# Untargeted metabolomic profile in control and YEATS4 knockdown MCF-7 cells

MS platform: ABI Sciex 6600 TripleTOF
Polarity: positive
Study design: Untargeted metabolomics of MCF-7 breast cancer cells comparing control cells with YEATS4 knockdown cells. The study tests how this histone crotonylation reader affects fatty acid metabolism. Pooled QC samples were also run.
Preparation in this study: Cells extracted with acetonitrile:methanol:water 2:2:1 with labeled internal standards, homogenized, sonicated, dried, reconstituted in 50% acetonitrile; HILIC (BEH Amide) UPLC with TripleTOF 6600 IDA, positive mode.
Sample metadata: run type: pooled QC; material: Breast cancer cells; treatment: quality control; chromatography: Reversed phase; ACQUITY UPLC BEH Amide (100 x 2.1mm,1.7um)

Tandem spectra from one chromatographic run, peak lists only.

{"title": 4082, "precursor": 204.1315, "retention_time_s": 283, "mz": [60.0832,85.0307], "y": [46,999]}

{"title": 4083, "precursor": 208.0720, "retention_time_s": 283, "mz": [60.0832,85.0307,98.0615,144.1089], "y": [35,999,43,25]}

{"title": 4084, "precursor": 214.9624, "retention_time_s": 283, "mz": [56.9667,69.0719,70.0659,98.0629,98.9822,108.0160,112.9256,116.0715,154.9387,172.9497], "y": [236,236,236,236,999,236,355,236,883,236]}

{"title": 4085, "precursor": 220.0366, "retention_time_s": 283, "mz": [56.9646,67.0511,85.0501,90.0572,98.9780,102.9700,130.0710,132.9623,157.0891,206.0240], "y": [333,333,666,666,999,666,666,666,666,999]}

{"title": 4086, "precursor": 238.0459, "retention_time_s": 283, "mz": [56.9656,67.9842,71.9536,72.9609,83.9765,84.9607,96.9984,108.0160,126.0223,156.0393], "y": [999,127,127,420,190,190,190,254,517,843]}

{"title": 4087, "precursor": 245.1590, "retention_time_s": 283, "mz": [56.9678,58.0666,60.0832,67.9819,70.0671,80.0517,100.0800,102.9729,114.0590,245.1553], "y": [210,158,158,158,999,210,263,275,447,972]}

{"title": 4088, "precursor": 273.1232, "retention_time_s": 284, "mz": [56.9709,69.0719,70.0671,72.0836,72.9645,86.0967,126.0270,139.0093,156.0393,174.0938], "y": [213,213,213,320,107,213,320,213,999,213]}

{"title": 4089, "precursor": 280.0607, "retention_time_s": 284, "mz": [98.9794,147.0151,147.9880,149.0258,150.0346,174.0271,176.0426,202.0214,206.0200,220.0402], "y": [999,357,803,732,877,286,357,466,819,880]}

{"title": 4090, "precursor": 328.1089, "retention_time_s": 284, "mz": [98.9794,150.0587,152.0814,156.0393,170.0511,174.0493,214.9644,225.0803,270.1170,287.1389], "y": [91,999,137,660,310,137,182,137,137,515]}

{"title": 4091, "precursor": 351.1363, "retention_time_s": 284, "mz": [56.9688,76.9736,129.0824,130.0486,140.0418,147.9880,170.0492,207.0116,220.0339,351.1364], "y": [112,112,112,112,112,224,224,224,999,449]}

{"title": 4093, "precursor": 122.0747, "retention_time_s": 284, "mz": [42.0019,42.9554,44.0258,45.9639,47.0594,51.0258,53.0451,54.0447,57.0325,58.0709], "y": [428,428,428,428,428,428,428,428,999,428]}

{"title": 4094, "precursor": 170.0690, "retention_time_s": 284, "mz": [58.9966,65.0399,97.0136,99.0325,107.0760,135.0659,138.0466,139.0507,152.0606,170.0712], "y": [110,110,110,184,110,110,110,999,184,226]}

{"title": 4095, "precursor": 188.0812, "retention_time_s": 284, "mz": [65.0399,72.0812,99.0269,100.0814,106.0676,107.0745,139.0474,140.0584,152.0606,170.0694], "y": [181,423,282,145,109,294,999,268,377,846]}

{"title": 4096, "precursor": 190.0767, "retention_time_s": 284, "mz": [56.0371,69.0731,85.0851,86.1058,101.0242,120.0492,139.0590,141.0531,170.0639,172.0693], "y": [500,500,500,500,500,500,500,500,999,999]}

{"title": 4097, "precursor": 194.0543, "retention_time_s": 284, "mz": [58.9977,60.0440,67.0431,84.0461,96.0471,99.0185,100.0223,102.0409,112.0283,148.0444], "y": [417,139,139,278,278,278,999,278,278,278]}

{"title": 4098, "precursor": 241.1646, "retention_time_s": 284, "mz": [58.0666,70.0648,84.0834,98.0977,98.9780,128.1102,144.1055,168.1067,196.1048,241.1647], "y": [180,29,110,14,266,66,23,15,81,999]}

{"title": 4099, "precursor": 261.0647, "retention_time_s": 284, "mz": [56.9656,58.0666,71.9536,84.0796,98.9766,128.1102,132.9656,196.0969,206.0180,241.1625], "y": [52,87,52,87,314,87,87,70,194,999]}

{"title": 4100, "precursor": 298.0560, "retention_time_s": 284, "mz": [72.0800,72.9597,98.9780,136.0673,140.0668,154.9370,156.0393,174.0493,198.9807,256.9767], "y": [86,86,999,86,86,86,765,128,128,629]}

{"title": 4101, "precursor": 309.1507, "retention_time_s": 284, "mz": [81.0456,122.0764,140.0551,170.0676,188.0803], "y": [41,436,40,999,404]}

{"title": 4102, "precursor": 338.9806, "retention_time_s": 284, "mz": [68.0479,81.0494,98.9766,122.0733,140.0535,159.0042,170.0694,188.0841,198.9847,256.9744], "y": [27,40,192,389,54,40,999,354,54,535]}

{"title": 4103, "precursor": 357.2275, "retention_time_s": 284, "mz": [43.0697,70.0683,75.0743,98.9808,169.1360,226.0787,254.0182,256.9812,272.0282,296.9518], "y": [250,250,250,500,500,500,500,749,999,749]}

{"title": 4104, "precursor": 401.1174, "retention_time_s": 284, "mz": [141.1032,147.0134,147.9931,169.1031,220.0360,230.0112,238.0539,298.0523,300.0574,401.1230], "y": [96,96,96,144,999,96,96,96,96,144]}

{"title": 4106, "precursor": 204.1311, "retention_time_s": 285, "mz": [43.0199,57.0357,60.0833,85.0385,144.1073], "y": [23,21,85,999,21]}

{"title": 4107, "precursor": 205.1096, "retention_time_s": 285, "mz": [60.0822,85.0308,86.0354], "y": [50,999,457]}

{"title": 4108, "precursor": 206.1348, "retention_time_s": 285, "mz": [60.0811,61.0841,83.0006,85.0308,86.0328,87.0356], "y": [93,29,25,999,490,520]}

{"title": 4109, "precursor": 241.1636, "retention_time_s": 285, "mz": [58.0667,70.0672,84.0822,98.0978,98.9780,128.1087,144.1057,168.1068,196.1049,241.1649], "y": [156,26,90,19,234,48,16,18,73,999]}

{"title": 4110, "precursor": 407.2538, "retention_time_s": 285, "mz": [60.0811,85.0308,145.0553,204.1304,241.1649], "y": [32,98,48,999,33]}

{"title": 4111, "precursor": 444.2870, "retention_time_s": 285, "mz": [85.0321,145.0502,204.1304,241.1649], "y": [54,42,999,113]}

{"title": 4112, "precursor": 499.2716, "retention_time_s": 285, "mz": [204.1324,210.0600,239.1286,241.1649,249.1012,267.1137,314.0293,336.0234,350.1655,368.1768], "y": [999,148,148,222,148,222,148,148,148,295]}

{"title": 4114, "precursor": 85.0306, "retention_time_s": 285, "mz": [41.0429,42.0365,42.9038,43.0383,44.0146,44.9981,46.9910,54.8911,57.0389,85.0321], "y": [428,999,428,428,428,500,428,500,500,500]}

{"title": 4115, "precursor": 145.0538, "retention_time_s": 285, "mz": [41.0690,43.9298,48.9217,49.9285,62.9277,84.0706,85.0333,87.0775,91.1219,131.9564], "y": [428,428,428,428,999,500,999,500,500,500]}

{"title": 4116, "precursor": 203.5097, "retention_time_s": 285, "mz": [60.0822,85.0308], "y": [39,999]}

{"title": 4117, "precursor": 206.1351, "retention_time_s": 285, "mz": [43.0190,57.0336,60.0811,85.0308,86.0328,87.0356], "y": [34,35,80,999,267,389]}

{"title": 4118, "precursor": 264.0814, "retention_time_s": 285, "mz": [56.9667,82.9955,85.0295,86.0354,87.0342,102.9701,111.0044,113.0721,176.0445,203.0616], "y": [254,254,999,324,578,203,203,426,203,203]}

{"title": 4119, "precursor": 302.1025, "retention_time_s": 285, "mz": [54.9859,56.9667,98.9766,147.9915,172.9517,174.0290,176.0427,183.0000,201.0140,220.0403], "y": [42,56,999,70,87,56,42,256,56,104]}

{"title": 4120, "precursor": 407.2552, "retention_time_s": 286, "mz": [60.0822,85.0308,145.0536,204.1324], "y": [29,97,46,999]}

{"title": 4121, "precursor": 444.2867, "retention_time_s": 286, "mz": [85.0295,145.0553,204.1304,241.1605], "y": [92,41,999,84]}

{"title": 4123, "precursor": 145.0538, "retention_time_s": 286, "mz": [41.0402,43.0181,59.9853,62.9345,85.0308,86.0329,87.0199,100.9339,103.9566,133.8716], "y": [114,227,227,569,999,227,227,227,227,227]}

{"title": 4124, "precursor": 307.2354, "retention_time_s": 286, "mz": [60.0811,104.1085], "y": [28,999]}

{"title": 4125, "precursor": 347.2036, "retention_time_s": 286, "mz": [74.0635,86.0981,87.0566,104.1085,115.0519,120.0663,143.1205,156.0378,230.0798,287.1394], "y": [37,999,37,58,59,37,47,47,37,55]}

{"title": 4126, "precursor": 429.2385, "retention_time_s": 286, "mz": [86.0968,123.1160,167.0391,175.1545,188.0170,214.9668,220.0322,226.1129,328.0494,369.1297], "y": [117,58,999,58,58,58,58,486,173,117]}

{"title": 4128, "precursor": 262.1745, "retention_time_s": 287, "mz": [59.0496,60.0811,85.0308,144.1058,145.0555,262.1757], "y": [57,62,999,41,47,28]}

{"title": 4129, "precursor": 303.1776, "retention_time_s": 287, "mz": [85.0321,86.0994,87.0566,98.9767,110.0722,115.0534,127.0421,143.1239,189.1286,221.0423], "y": [112,999,94,77,24,49,189,123,26,24]}

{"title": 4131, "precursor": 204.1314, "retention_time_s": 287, "mz": [43.0190,60.0833,85.0359], "y": [21,75,999]}

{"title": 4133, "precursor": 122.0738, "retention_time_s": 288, "mz": [41.0384,42.0338,43.0079,44.0585,57.0336,58.0699,81.0469,95.0484,104.1012,107.0746], "y": [761,761,262,262,999,500,761,500,761,761]}

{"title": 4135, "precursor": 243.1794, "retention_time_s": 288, "mz": [58.0656,72.0825,84.0835,152.1127,197.1711,243.1791], "y": [115,60,76,23,999,617]}

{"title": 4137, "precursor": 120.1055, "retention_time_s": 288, "mz": [43.0180,44.0500,58.0666,59.0755,60.0821,72.0848,74.0985,77.0402,102.0949,103.0556], "y": [96,72,999,470,110,42,48,80,671,121]}

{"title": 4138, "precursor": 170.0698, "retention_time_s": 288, "mz": [58.0666,58.9966,65.0422,83.0608,97.0122,102.0949,135.0692,139.0490,152.0536,170.0694], "y": [100,75,75,75,75,100,164,999,249,125]}

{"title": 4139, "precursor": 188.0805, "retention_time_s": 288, "mz": [58.9966,65.0410,72.0824,99.0297,106.0662,107.0774,139.0490,140.0551,152.0536,170.0694], "y": [76,101,180,306,126,126,921,336,327,999]}

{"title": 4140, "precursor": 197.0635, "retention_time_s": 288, "mz": [56.9667,70.0718,70.9593,72.0788,83.9804,124.0798,139.0523,142.9589,152.0536,170.0676], "y": [999,200,400,400,400,400,400,799,400,400]}

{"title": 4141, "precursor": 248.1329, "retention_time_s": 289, "mz": [45.0330,54.9837,56.9667,70.0671,85.0333,98.9794,113.0765,114.0574,116.0730,159.0822], "y": [78,39,78,999,78,78,304,613,117,117]}

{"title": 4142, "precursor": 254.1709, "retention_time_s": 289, "mz": [70.0671,87.0276,90.0585,98.0643,109.9939,113.0705,125.0759,167.1278,194.1456,195.1200], "y": [203,51,51,102,152,102,152,152,102,999]}

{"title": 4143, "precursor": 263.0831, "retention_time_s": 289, "mz": [44.0398,50.9335,59.0495,60.0821,61.0522,85.0294,86.0354,101.0185,143.0211,263.0794], "y": [130,130,260,130,130,999,260,260,390,519]}

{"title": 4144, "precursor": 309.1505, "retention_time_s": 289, "mz": [81.0456,122.0748,140.0568,170.0694,188.0803], "y": [29,511,37,999,395]}

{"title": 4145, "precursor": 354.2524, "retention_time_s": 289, "mz": [58.0645,81.0469,116.0730,122.0733,140.0568,152.0589,170.0676,188.0822,241.1669,354.2560], "y": [21,32,21,419,74,21,999,702,53,236]}

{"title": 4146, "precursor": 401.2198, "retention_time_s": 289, "mz": [70.0659,141.1065,169.1049,173.0976,201.1036,215.1086,220.0381,221.0399,233.1593,354.2454], "y": [799,400,599,400,400,400,999,400,400,799]}

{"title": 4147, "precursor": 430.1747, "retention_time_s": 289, "mz": [46.9900,85.0307,118.0878,136.0673,224.2061,255.1281,268.1112,298.1348,405.4184,430.1715], "y": [149,298,298,744,298,298,744,298,298,999]}

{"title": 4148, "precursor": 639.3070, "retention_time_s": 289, "mz": [102.9387,117.9520,154.9807,169.0976,186.1348,355.2089,430.2036,506.1025,579.1871,639.3120], "y": [500,500,500,500,500,999,999,999,999,999]}

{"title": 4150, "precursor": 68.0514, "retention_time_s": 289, "mz": [41.0420,42.0292,44.0211,46.7879,50.0159,52.0001,52.4073,52.5376,53.0052,68.0537], "y": [999,250,214,250,214,214,214,214,214,999]}

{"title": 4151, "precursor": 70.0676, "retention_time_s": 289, "mz": [41.0393,42.0356,43.0549,44.0519,53.0400,54.0344,68.0502,70.0671], "y": [92,16,106,16,20,8,85,999]}

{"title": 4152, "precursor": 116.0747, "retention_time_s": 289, "mz": [43.0549,70.0683], "y": [22,999]}

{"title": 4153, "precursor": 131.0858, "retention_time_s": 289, "mz": [42.0337,44.0500,70.0671], "y": [25,29,999]}

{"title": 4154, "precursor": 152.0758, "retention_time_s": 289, "mz": [44.0500,48.0547,56.0497,63.0069,74.0235,84.0461,106.0720,107.0759,123.0566,141.0515], "y": [78,78,614,999,156,156,156,156,156,156]}

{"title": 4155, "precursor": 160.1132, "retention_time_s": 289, "mz": [42.0337,43.0291,44.0510,45.0471,46.0659,57.0473,58.9966,71.0623,72.0824,73.0305], "y": [168,252,168,168,999,168,168,671,252,168]}

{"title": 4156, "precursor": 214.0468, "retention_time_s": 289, "mz": [54.9858,56.9656,70.0648,71.9548,72.9669,98.9766,105.9967,136.0099,152.0086,154.0199], "y": [81,59,321,45,27,999,69,99,36,90]}

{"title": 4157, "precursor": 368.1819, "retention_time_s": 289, "mz": [70.0671,71.9548,98.9794,105.9996,116.0730,136.0132,235.1054,253.1074,269.0878,271.1296], "y": [67,45,112,45,67,45,112,999,67,90]}

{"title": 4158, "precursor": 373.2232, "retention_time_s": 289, "mz": [70.0683,86.0980,127.0926,143.1237,155.0874,160.0391,171.1175,185.0952,219.1447,253.1208], "y": [569,343,121,97,999,72,72,48,48,72]}

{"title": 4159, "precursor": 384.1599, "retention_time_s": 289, "mz": [70.0671,116.0730,136.0083,154.0234,223.0880,251.0813,269.0924,287.1032], "y": [26,44,24,114,28,24,999,94]}

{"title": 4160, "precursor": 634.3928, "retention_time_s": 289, "mz": [46.0029,72.9609,116.0760,136.0149,154.0199,160.0426,269.0947,287.1032,422.1181,634.3964], "y": [33,33,33,67,67,67,957,100,67,999]}

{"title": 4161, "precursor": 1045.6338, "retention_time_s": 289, "mz": [73.9993,192.0774,206.1854,326.7850,364.1347,365.7993,427.3023,567.7246,634.3893,1045.6334], "y": [74,74,74,74,74,74,74,74,999,771]}

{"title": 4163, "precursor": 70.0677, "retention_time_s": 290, "mz": [41.0411,42.0365,43.0567,44.0510,53.0410,54.0333,68.0526,70.0671], "y": [126,20,53,26,20,8,91,999]}

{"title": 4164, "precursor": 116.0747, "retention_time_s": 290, "mz": [43.0558,68.0514,70.0718], "y": [23,25,999]}

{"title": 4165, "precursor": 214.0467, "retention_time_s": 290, "mz": [68.0514,70.0671,98.9780], "y": [23,999,81]}

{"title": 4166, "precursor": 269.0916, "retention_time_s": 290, "mz": [56.9646,70.0648,72.9609,98.9780,105.9967,136.0083,152.0034,154.0217,172.0361,269.0925], "y": [300,518,113,85,143,545,172,999,76,175]}

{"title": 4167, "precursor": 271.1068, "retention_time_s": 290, "mz": [56.9656,70.0671,72.9597,98.9794,116.0760,136.0133,138.0284,154.0235,156.0393,271.1065], "y": [164,405,123,205,123,215,123,999,334,123]}

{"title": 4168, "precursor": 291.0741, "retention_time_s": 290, "mz": [50.0636,56.9667,70.0636,76.9415,100.0800,116.0745,117.0790,142.0530,159.0379,291.0722], "y": [500,999,500,500,999,500,999,999,999,999]}

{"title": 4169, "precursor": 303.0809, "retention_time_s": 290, "mz": [56.9678,81.9960,86.0980,102.9558,114.9568,127.0435,136.0051,142.0045,174.0475,188.0109], "y": [107,107,160,107,107,999,107,107,160,309]}

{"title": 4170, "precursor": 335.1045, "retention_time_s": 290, "mz": [70.0636,82.0011,147.9846,154.0217,176.0426,206.0160,220.0360,275.0895,317.0923,335.1042], "y": [119,79,198,158,119,119,999,119,119,158]}

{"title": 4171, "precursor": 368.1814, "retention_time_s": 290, "mz": [70.0648,116.0715,138.0450,207.1047,235.0969,253.1119,271.1250], "y": [31,57,29,51,99,999,86]}

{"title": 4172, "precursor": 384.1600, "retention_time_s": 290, "mz": [70.0660,116.0730,136.0100,154.0217,251.0813,253.1186,269.0902,287.1009], "y": [25,46,23,98,23,25,999,47]}

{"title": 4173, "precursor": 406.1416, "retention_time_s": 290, "mz": [116.0745,138.0582,152.0052,154.0217,269.0925,287.0937,291.0722,309.0804], "y": [30,38,23,47,502,23,999,44]}

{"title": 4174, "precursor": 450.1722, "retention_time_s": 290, "mz": [70.0695,116.0745,176.0444,220.0360,269.0902,275.0919,291.0818,317.0948,335.1042,353.1196], "y": [23,46,23,93,57,103,63,46,999,34]}

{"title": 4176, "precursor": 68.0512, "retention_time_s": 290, "mz": [41.0384,42.0347,42.1614,50.5930,50.8703,56.3774,57.0208,60.8043,66.0388,68.0514], "y": [538,115,135,135,135,135,135,135,135,999]}

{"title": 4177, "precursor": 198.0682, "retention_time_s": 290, "mz": [70.0671,71.9524,97.0039,98.9766,116.9863,152.0572], "y": [597,59,39,999,39,172]}

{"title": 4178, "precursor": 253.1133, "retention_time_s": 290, "mz": [68.0503,70.0660,94.0522,98.9808,138.0466,154.0165,156.0551,189.0858,207.1027,217.0920], "y": [258,999,258,387,258,258,258,387,387,387]}

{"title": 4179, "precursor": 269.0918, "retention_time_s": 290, "mz": [56.9656,70.0648,72.9609,105.9996,136.0100,138.0268,152.0069,154.0217,172.0361,269.0902], "y": [98,519,150,106,464,57,170,999,86,172]}

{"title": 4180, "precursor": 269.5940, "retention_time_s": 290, "mz": [56.9678,70.0660,105.9996,136.0100,152.0052,154.0217,155.0262,163.0255,172.0343,172.9461], "y": [401,833,151,556,302,999,151,113,113,113]}

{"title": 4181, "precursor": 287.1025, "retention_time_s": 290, "mz": [70.0671,72.0789,96.0319,116.0685,136.0133,146.0590,154.0252,223.0923,254.2266,269.0902], "y": [749,250,250,500,500,500,749,500,500,999]}

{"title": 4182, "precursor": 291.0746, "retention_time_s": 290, "mz": [56.0466,70.0671,79.0115,103.8590,116.0700,154.0235,159.0344,179.9594,194.0066,251.8837], "y": [333,666,333,333,333,333,999,333,333,333]}

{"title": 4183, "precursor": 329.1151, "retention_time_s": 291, "mz": [70.0671,98.9766,136.0133,138.0284,152.0069,154.0217,172.0324,214.0444,251.0791,269.0925], "y": [272,174,55,55,55,345,55,999,55,589]}

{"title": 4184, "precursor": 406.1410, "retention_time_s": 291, "mz": [98.9780,138.0565,194.0164,214.0444,269.0971,291.0722,309.0804], "y": [25,34,25,42,34,999,51]}

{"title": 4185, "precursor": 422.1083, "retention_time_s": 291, "mz": [45.9277,70.0671,116.0730,223.1385,269.0902,291.0650,307.0528,309.0952,325.0472,422.1037], "y": [25,25,50,50,50,307,101,50,126,999]}

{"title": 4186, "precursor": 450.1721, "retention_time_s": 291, "mz": [220.0319,269.0902,275.0942,317.0898,334.0811,335.1016,353.1248,422.1037], "y": [105,142,124,46,27,999,27,36]}

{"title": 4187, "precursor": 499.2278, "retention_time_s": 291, "mz": [125.9986,269.0925,287.1056,335.1093,384.1511], "y": [27,999,68,79,217]}

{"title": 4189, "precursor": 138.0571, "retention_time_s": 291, "mz": [40.9313,42.9103,43.9727,46.0544,48.0625,55.9256,57.9607,61.8996,82.0546,121.8762], "y": [428,428,428,428,428,428,428,428,500,999]}

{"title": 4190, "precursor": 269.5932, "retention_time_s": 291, "mz": [56.9667,70.0683,71.0730,72.9609,105.9982,136.0084,137.0149,154.0200,155.0263,207.9652], "y": [92,999,92,92,92,184,230,632,486,138]}

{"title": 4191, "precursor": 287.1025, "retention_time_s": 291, "mz": [70.0660,72.0813,101.8678,116.0685,120.0292,136.0084,137.0018,154.0270,172.0343,269.0948], "y": [799,400,200,200,200,400,200,999,400,599]}

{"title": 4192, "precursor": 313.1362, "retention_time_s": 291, "mz": [70.0695,116.0745,138.0450,154.0235,156.0358,198.0679,207.1047,235.1034,253.1119,272.1048], "y": [332,74,111,148,185,999,111,185,391,111]}

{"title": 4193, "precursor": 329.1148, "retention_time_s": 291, "mz": [70.0660,72.9645,98.9808,136.0133,154.0217,168.0375,198.0679,214.0485,223.0818,269.0925], "y": [233,43,191,71,435,77,57,999,92,583]}

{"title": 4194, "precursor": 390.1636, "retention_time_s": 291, "mz": [70.0636,98.9794,116.0761,138.0549,154.0183,178.0434,214.0465,223.0839,269.0879,275.0966], "y": [46,46,46,46,69,46,115,46,132,999]}
